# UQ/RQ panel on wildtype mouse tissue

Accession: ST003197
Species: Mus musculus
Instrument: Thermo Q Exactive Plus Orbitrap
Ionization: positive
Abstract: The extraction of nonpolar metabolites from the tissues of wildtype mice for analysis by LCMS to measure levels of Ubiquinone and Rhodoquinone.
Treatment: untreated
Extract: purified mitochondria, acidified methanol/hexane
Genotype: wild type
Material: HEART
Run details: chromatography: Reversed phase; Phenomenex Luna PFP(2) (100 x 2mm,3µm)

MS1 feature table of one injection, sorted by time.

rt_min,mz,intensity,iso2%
0.43,715.208,7.0e4,-
0.43,777.124,3.6e4,-
0.43,606.370,3.3e4,-
0.43,694.423,3.2e4,-
0.43,747.142,2.3e4,-
0.43,915.225,2.2e4,-
0.43,775.129,7.5e4,-
0.43,751.179,5.1e4,-
0.43,742.157,4.4e4,-
0.43,860.336,3.5e4,-
0.43,851.269,3.4e4,-
0.43,737.172,4.5e4,-
0.43,628.393,3.0e4,-
0.43,832.252,2.2e4,-
0.43,745.182,1.8e4,-
0.44,785.238,5.8e4,-
0.44,650.395,3.7e4,-
0.44,734.151,3.0e4,-
0.44,886.268,2.2e4,-
0.44,871.252,7.1e4,-
0.44,853.245,5.2e4,-
0.44,784.229,5.1e4,-
0.44,615.182,3.5e4,-
0.44,792.734,1.8e4,-
0.44,963.302,1.6e4,-
0.44,881.593,1.6e4,-
0.44,763.132,1.6e4,-
0.44,793.237,5.1e4,25
0.44,673.187,3.5e4,-
0.44,705.711,3.0e4,-
0.44,866.771,2.2e4,-
0.44,955.276,1.9e4,-
0.44,778.138,1.7e4,-
0.44,747.155,1.7e4,-
0.44,890.596,1.7e4,-
0.44,748.169,1.6e4,-
0.44,874.260,7.3e4,-
0.44,743.235,6.6e4,-
0.44,891.267,5.8e4,-
0.44,866.272,5.3e4,-
0.44,776.247,5.1e4,-
0.44,873.265,4.2e4,-
0.44,697.218,3.2e4,-
0.44,606.190,3.1e4,-
0.44,793.726,3.0e4,-
0.44,881.261,2.9e4,-
0.44,789.148,2.9e4,-
0.44,693.204,2.7e4,-
0.44,635.181,2.4e4,-
0.44,857.261,2.1e4,-
0.44,630.680,1.7e4,-
0.45,696.220,7.5e4,-
0.45,867.264,4.8e4,-
0.45,792.258,4.6e4,-
0.45,725.216,4.5e4,-
0.45,628.196,4.3e4,-
0.45,889.276,4.2e4,-
0.45,687.219,3.6e4,-
0.45,694.694,3.4e4,-
0.45,609.089,3.1e4,-
0.45,702.707,3.0e4,-
0.45,861.339,2.5e4,-
0.45,909.263,2.3e4,-
0.45,955.285,2.1e4,-
0.45,686.706,2.1e4,-
0.45,897.772,2.1e4,-
0.45,744.227,2.0e4,-
0.45,947.295,1.9e4,-
0.45,783.735,1.8e4,-
0.45,873.769,1.8e4,-
0.45,611.088,1.6e4,-
0.45,882.279,7.0e4,-
0.45,885.263,6.4e4,-
0.45,773.181,5.3e4,-
0.45,800.235,4.2e4,-
0.45,726.715,3.1e4,-
0.45,767.206,3.0e4,-
0.45,718.211,3.0e4,-
0.45,620.673,2.5e4,-
0.45,714.702,2.1e4,-
0.45,848.304,1.7e4,-
0.45,628.376,1.7e4,-
0.45,710.704,3.8e4,-
0.45,800.608,2.7e4,-
0.45,635.189,2.5e4,-
0.45,701.199,2.4e4,-
0.45,854.577,2.0e4,-
0.45,867.781,1.8e4,-
0.45,676.267,1.7e4,-
0.45,636.185,2.8e4,50
0.45,872.723,2.1e4,-
0.45,628.701,1.7e4,-
0.46,720.711,4.9e4,-
0.46,612.686,2.6e4,-
0.46,727.721,1.9e4,-
0.46,775.603,2.0e4,-
0.46,756.554,3.7e4,-
0.46,716.541,2.1e4,-
0.47,884.753,6.6e4,-
0.47,818.596,5.0e4,-
